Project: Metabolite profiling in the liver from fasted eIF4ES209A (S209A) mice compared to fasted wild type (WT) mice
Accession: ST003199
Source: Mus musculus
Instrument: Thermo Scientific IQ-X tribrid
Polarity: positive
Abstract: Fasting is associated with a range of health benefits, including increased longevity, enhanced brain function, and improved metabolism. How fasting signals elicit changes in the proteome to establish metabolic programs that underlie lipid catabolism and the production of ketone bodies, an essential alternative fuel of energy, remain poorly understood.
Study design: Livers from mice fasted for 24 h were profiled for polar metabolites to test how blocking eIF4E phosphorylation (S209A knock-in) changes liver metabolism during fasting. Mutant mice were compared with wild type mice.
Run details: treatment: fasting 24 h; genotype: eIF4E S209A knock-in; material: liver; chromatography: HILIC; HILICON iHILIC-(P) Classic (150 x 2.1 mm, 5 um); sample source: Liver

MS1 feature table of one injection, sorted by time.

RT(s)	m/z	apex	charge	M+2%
628	839.331	5.2e4	-	-
628	758.206	4.5e4	-	-
628	353.220	4.3e4	-	-
628	423.184	4.2e4	-	-
628	145.134	4.1e4	-	-
628	195.088	3.9e4	-	-
630	205.155	1.2e5	-	-
630	903.973	7.9e4	-	-
630	123.085	4.9e4	-	-
630	979.347	4.0e4	-	-
631	310.188	9.7e4	-	-
631	364.204	5.8e4	-	-
631	903.858	5.3e4	-	-
631	870.753	5.0e4	-	-
631	129.102	3.8e4	-	-
631	870.307	3.7e4	-	-
631	783.545	3.6e4	-	-
631	157.097	3.3e4	-	-
631	128.082	3.2e4	-	-
633	306.076	4.5e5	1	-
633	129.066	8.4e4	-	-
633	328.058	6.6e4	-	-
633	177.033	2.9e4	-	-
634	103.087	1.1e5	-	-
634	870.456	9.6e4	-	-
634	627.201	8.1e4	-	-
634	235.081	5.9e4	-	-
634	234.663	5.5e4	-	-
634	810.703	4.6e4	-	-
636	901.929	6.2e4	-	-
636	839.547	5.6e4	-	-
636	870.568	5.0e4	-	-
636	405.201	4.5e4	-	-
636	783.611	4.3e4	-	-
636	236.073	3.7e4	-	-
638	185.627	8.6e4	-	-
638	333.170	7.7e4	-	-
638	330.074	5.5e4	-	-
638	903.819	4.6e4	-	-
638	168.066	3.8e4	-	-
638	498.285	3.4e4	-	-
639	904.090	8.8e4	-	-
639	901.837	7.8e4	-	-
639	763.711	6.3e4	-	-
639	127.073	5.2e4	-	-
639	939.971	5.0e4	-	-
639	903.936	4.2e4	-	-
639	826.601	3.5e4	-	-
641	763.326	1.3e5	-	-
641	709.090	5.6e4	-	-
641	827.186	4.4e4	-	-
641	152.092	4.3e4	-	-
641	368.259	3.7e4	-	-
641	902.292	3.4e4	-	-
642	827.104	7.3e4	-	-
642	826.686	7.0e4	3	-
644	763.249	9.8e4	-	-
644	317.219	8.8e4	-	-
644	763.558	6.8e4	-	-
644	709.161	6.2e4	-	-
644	940.213	6.2e4	-	-
644	763.788	4.5e4	-	-
644	763.094	4.2e4	-	-
644	901.657	4.1e4	-	-
646	708.803	7.3e4	-	-
647	708.946	8.0e4	-	-
647	709.019	6.8e4	-	-
649	424.103	3.1e5	1	-
649	266.160	1.8e5	-	-
649	826.936	1.6e5	-	-
649	763.403	1.6e5	-	-
649	826.852	1.2e5	-	-
649	763.480	1.1e5	-	-
649	763.172	9.2e4	-	-
649	708.875	8.7e4	-	-
649	189.170	8.5e4	-	-
649	708.731	7.8e4	-	-
649	189.168	6.3e4	-	-
649	763.635	5.2e4	-	-
649	708.660	4.6e4	-	-
649	901.745	4.2e4	-	-
649	161.140	4.0e4	-	-
649	446.085	3.8e4	-	-
649	827.270	3.7e4	-	-
649	903.783	3.7e4	-	-
649	144.618	3.2e4	-	-
650	130.086	2.6e5	-	-
650	826.769	1.4e5	-	-
650	144.138	1.2e5	-	-
650	902.020	9.3e4	-	-
650	902.203	7.1e4	-	-
650	902.112	6.8e4	-	-
650	84.081	6.5e4	-	-
650	190.158	6.3e4	-	-
650	839.514	5.4e4	-	-
650	464.082	5.3e4	-	-
650	141.139	5.1e4	-	-
650	320.219	3.9e4	-	-
650	904.092	3.8e4	-	-
650	162.124	3.2e4	-	-
